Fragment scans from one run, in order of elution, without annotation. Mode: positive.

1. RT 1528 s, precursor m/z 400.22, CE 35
294.89:100 251.03:49 258.98:44 162.96:23 382.81:17 276.89:13 145.03:9 241.08:7 250.33:7 216.90:6 346.70:5 220.76:4 127.10:4 381.91:3

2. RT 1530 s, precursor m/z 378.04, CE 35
309.98:100

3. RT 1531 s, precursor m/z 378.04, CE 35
309.98:100

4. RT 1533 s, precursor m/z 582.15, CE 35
564.15:100 563.38:46 546.09:29 516.14:21 528.19:13 462.19:9 474.11:9 444.13:8 498.20:8 545.08:7 486.22:7 515.16:6 527.34:5 443.14:4

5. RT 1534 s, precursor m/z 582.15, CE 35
564.12:100 546.14:36 563.13:36 528.13:20 516.14:18 444.15:14 545.17:13 498.12:9 443.16:8 474.14:7 462.12:7 527.10:7 515.15:7 486.13:5

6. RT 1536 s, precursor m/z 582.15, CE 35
564.03:100 546.15:40 528.21:24 444.14:21 516.12:18 498.15:9 462.11:6 545.40:6 474.11:5 443.14:5 486.21:4 527.41:3 426.13:3 515.24:2

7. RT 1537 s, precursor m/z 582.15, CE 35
564.01:100 546.00:55 528.06:36 444.14:29 516.15:19 498.21:11 443.12:8 462.10:6 426.12:5 474.21:5 492.10:3 486.18:2 515.19:2 461.09:1

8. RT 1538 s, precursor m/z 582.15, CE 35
564.07:100 546.08:65 528.13:44 444.15:41 516.29:16 498.30:11 443.13:8 426.12:8 462.20:7 515.69:5 474.10:5 492.14:4 497.65:3 461.30:2

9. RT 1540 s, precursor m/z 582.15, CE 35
564.13:100 546.12:72 444.12:49 528.13:48 563.26:35 545.28:27 516.14:22 443.15:22 498.23:16 527.23:14 426.10:8 462.18:7 515.16:7 492.09:5

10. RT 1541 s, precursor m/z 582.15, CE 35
564.14:100 546.14:75 528.12:53 444.14:52 563.30:24 516.16:23 443.13:19 545.27:17 498.22:16 527.28:11 426.22:8 462.05:7 492.09:6 515.28:5

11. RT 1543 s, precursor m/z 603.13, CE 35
585.13:100 567.13:14 543.14:6 513.11:5 495.12:3 483.12:3 549.20:2 525.19:2 465.20:1

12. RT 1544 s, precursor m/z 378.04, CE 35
309.96:100

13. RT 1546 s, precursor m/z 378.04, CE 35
309.98:100 243.12:2

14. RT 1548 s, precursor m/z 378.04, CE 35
309.99:100 243.14:3

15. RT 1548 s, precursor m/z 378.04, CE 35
309.99:100 243.21:4

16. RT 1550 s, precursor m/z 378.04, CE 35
309.97:100 243.12:3 244.12:1

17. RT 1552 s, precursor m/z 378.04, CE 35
309.97:100 243.13:4 244.19:1

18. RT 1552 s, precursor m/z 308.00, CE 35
280.02:100 244.05:91 266.05:48 202.04:30 245.05:13 175.06:10 209.18:9 291.21:7 208.09:7 180.09:3 237.97:3 290.41:3 216.13:2 222.97:2

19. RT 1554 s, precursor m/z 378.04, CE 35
309.99:100 243.13:3 244.23:1

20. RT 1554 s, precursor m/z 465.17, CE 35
303.14:100 185.16:1

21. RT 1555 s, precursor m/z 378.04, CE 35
309.99:100 243.17:2

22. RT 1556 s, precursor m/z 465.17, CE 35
303.14:100 185.07:2 289.22:1

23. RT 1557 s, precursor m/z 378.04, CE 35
309.96:100 243.14:1

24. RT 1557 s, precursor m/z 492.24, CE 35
474.14:100 439.08:97 175.21:92 257.13:87 258.18:64 447.94:19 411.17:13 457.16:12 330.08:9 316.16:9 475.08:8 402.95:8 421.33:6 331.22:5

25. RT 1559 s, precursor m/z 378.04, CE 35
309.98:100

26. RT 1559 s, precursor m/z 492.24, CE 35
175.20:100 439.03:98 474.02:89 257.16:54 258.14:46 457.25:11 411.32:10 469.23:7 456.55:6 330.04:5 209.16:4 464.28:4 483.39:4 191.29:3

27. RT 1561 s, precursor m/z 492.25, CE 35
175.23:100 439.08:85 473.99:67 257.14:46 258.19:41 457.22:17 410.76:9 469.17:8 483.22:6 432.31:5 464.27:5 282.20:5 448.34:5 330.26:4

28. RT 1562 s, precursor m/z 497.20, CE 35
479.21:100 453.22:21 461.20:6 435.23:6 289.17:6

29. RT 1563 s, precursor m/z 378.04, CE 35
309.98:100

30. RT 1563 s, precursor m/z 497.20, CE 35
479.17:100 453.21:20 435.24:7 289.06:6 461.28:6

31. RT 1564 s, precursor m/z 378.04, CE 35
309.95:100

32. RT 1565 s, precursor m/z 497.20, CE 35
479.20:100 453.24:20 435.25:6 289.07:6 461.28:6

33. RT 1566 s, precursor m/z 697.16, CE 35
287.12:100 449.04:50 535.08:14 329.19:7 517.05:7 431.13:2 395.16:1 499.19:1

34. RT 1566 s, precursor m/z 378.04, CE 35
309.98:100

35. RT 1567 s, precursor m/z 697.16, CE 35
287.07:100 449.06:50 534.99:14 329.09:7 517.08:5 395.12:1 431.10:1 499.13:1

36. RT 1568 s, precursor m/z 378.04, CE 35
309.98:100

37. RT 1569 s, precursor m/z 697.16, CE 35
287.08:100 449.07:47 534.99:15 329.09:6 517.06:5 395.20:1 431.08:1 353.15:1 499.10:1

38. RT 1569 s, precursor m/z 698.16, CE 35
287.10:100 288.09:83 450.04:57 449.07:33 535.99:18 534.99:8 518.07:7 330.20:6 329.07:6 517.15:3 396.18:2 432.12:2 500.11:1 680.08:1

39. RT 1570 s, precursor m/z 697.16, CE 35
287.08:100 449.08:50 534.98:14 329.19:7 517.19:6 395.22:1 431.09:1

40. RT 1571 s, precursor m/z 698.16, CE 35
287.09:100 288.11:49 449.04:44 450.08:33 534.99:12 536.01:10 329.12:7 517.07:5 518.17:5 330.11:4 431.08:2 395.19:1 432.15:1 500.07:1

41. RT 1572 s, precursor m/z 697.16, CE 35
287.09:100 449.03:48 534.99:14 329.11:7 517.05:5 431.10:2 395.11:1 499.05:1 353.18:1

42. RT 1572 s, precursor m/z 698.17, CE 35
287.07:100 288.10:54 449.07:45 450.08:36 535.00:14 536.11:12 329.15:7 518.12:6 517.06:4 330.19:4 431.07:2 432.20:1 396.17:1 498.97:1

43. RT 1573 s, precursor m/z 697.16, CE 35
287.12:100 449.01:51 534.98:14 329.11:7 517.18:5 395.16:1 431.13:1 353.19:1 679.12:1

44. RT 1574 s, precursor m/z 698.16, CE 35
287.11:100 288.13:42 449.05:40 450.06:31 534.98:13 536.05:10 329.09:7 517.07:4 518.17:4 330.11:3 431.17:2 680.07:2 432.13:1 679.08:1

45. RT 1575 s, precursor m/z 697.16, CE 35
287.07:100 449.07:50 534.99:14 329.09:7 517.12:6 431.18:2 679.19:2 395.09:1 353.14:1 311.14:1

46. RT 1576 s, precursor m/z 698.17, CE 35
287.10:100 288.12:64 450.08:48 449.07:40 536.08:15 535.05:10 329.10:7 330.17:6 518.18:5 680.16:4 517.06:4 432.25:2 560.15:2 679.02:2

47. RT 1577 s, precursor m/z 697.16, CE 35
287.09:100 449.07:46 534.99:12 329.10:6 517.11:6 679.07:3 559.15:2 431.18:2 395.20:1 353.17:1 661.23:1 499.02:1 311.11:1

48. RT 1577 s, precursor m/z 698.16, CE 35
287.13:100 288.13:58 449.10:40 450.10:39 536.01:15 534.97:10 680.11:8 329.11:7 518.08:6 679.12:4 517.12:4 560.21:4 330.24:4 662.08:4

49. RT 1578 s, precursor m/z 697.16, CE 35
287.10:100 449.07:50 535.05:14 679.08:9 329.10:7 559.08:6 517.04:6 661.13:4 643.16:2 395.17:2 491.06:1 431.14:1 499.16:1 473.22:1

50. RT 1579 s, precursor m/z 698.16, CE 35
287.08:100 288.09:46 449.07:43 450.12:30 680.11:15 679.06:15 535.05:14 536.10:10 559.04:9 329.10:8 662.18:8 560.09:8 661.09:6 518.19:5

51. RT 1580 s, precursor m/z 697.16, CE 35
287.11:100 449.06:48 679.06:24 534.98:15 559.11:13 661.07:12 517.16:7 329.17:6 643.15:6 491.18:5 539.15:3 473.13:3 577.11:2 497.22:2

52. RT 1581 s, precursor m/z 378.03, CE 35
309.99:100

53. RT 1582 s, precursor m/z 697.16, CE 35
287.09:100 449.13:47 679.08:47 559.10:29 661.05:22 535.02:14 643.14:10 491.11:8 329.11:7 517.17:6 539.17:6 473.24:5 577.06:4 497.10:4

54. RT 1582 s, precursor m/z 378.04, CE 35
309.99:100

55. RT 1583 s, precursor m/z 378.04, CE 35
309.99:100

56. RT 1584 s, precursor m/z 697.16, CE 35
287.09:100 679.08:78 559.08:50 449.04:46 661.07:36 643.11:16 535.01:15 491.11:14 539.24:10 577.08:8 473.21:7 517.05:7 497.20:6 329.17:6

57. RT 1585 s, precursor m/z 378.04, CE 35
309.97:100

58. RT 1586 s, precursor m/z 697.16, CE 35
287.08:100 679.06:94 559.12:57 449.06:51 661.08:42 643.12:20 491.09:17 535.05:14 539.13:13 473.15:10 497.24:9 577.11:9 329.17:8 517.05:8

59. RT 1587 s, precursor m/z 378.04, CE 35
309.97:100

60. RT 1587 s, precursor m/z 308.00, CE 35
279.99:100 244.08:89 265.93:47 202.06:29 245.06:12 174.98:9 209.08:8 208.08:8 238.04:3 180.09:3 223.00:2 216.01:2 240.06:1

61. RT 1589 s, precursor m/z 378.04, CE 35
309.98:100

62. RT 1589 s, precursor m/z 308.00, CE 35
280.01:100 244.06:87 265.94:49 202.05:30 245.07:13 209.17:10 174.96:9 208.10:7 180.16:5 238.08:3 216.01:2 223.07:2 262.17:1

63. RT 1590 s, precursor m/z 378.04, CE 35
309.99:100

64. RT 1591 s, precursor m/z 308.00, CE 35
279.98:100 244.06:89 265.93:53 201.99:29 245.12:14 209.08:10 175.05:9 208.05:8 180.10:3 262.13:3 238.06:3 223.06:2 216.08:2 106.15:1

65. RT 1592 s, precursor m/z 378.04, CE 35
309.99:100

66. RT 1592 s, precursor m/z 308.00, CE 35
280.03:100 244.06:91 265.96:54 202.00:29 245.11:12 175.09:10 209.08:9 208.04:8 262.12:5 180.13:3 223.07:3 238.03:2 216.12:2 106.02:1

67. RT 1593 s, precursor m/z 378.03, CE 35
309.99:100

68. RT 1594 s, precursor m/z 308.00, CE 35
279.98:100 244.05:92 265.95:52 201.99:29 245.13:13 209.13:8 175.10:8 208.08:8 262.16:7 180.08:4 238.07:3 223.05:2 216.15:2 290.21:1

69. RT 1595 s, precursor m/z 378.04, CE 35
309.97:100

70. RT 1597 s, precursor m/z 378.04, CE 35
309.97:100

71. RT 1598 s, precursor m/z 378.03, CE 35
309.98:100

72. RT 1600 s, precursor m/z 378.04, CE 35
310.00:100

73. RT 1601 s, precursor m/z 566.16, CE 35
548.07:100 530.11:68 428.12:34 512.10:33 427.14:6 500.16:6 476.17:5 482.16:5 410.12:4 446.15:1 458.14:1

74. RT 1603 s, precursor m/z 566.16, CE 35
548.09:100 530.13:68 428.12:34 512.13:31 500.17:8 427.14:7 482.30:4 476.23:4 410.22:3 446.14:2 458.21:1 481.67:1

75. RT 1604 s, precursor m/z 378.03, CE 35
309.97:100

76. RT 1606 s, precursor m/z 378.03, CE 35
309.98:100

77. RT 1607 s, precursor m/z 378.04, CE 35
309.98:100

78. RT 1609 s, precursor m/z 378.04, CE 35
309.98:100

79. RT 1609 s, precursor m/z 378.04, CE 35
310.00:100

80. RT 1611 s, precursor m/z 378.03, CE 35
309.97:100

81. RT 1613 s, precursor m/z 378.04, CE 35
309.95:100

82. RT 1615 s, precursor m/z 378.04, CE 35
309.97:100

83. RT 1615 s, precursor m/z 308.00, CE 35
279.99:100 244.05:89 265.94:53 201.99:29 245.14:13 209.13:9 175.00:9 208.09:7 180.15:4 238.05:3 223.08:2 216.10:2 240.05:1

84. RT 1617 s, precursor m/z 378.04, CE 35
309.96:100

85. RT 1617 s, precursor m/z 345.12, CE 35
301.14:100 259.20:6 271.14:5 227.14:2 283.17:2

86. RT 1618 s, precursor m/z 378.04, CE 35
309.98:100

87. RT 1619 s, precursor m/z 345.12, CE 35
301.15:100 259.22:6 271.18:4 227.15:3 283.14:2 327.23:1

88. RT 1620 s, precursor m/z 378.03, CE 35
309.94:100

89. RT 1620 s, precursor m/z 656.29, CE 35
315.25:100 477.09:14 259.10:12 459.01:6 441.13:5 381.21:4 566.31:3 403.17:3 339.25:3 638.21:3 325.21:2 638.98:1 423.13:1 405.18:1

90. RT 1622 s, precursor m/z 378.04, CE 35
309.99:100

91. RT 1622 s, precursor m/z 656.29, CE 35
315.26:100 477.13:16 259.09:11 459.20:6 441.16:5 403.20:5 381.25:3 325.29:2 565.97:2 638.29:1 423.23:1 385.24:1 339.13:1 612.20:1

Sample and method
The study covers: Glycyrrhiza glabra, Glycyrrhiza pallidiflora, Glycyrrhiza uralensis
MS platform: LTQ-FT (Thermo Fisher Scientific)
Sample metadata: tissue: leaf; organism: Glycyrrhiza uralensis; isolate: KDRI2022_SE34_GU0001
Project: Comparison of leaf metabolits among Glycyrrhiza species
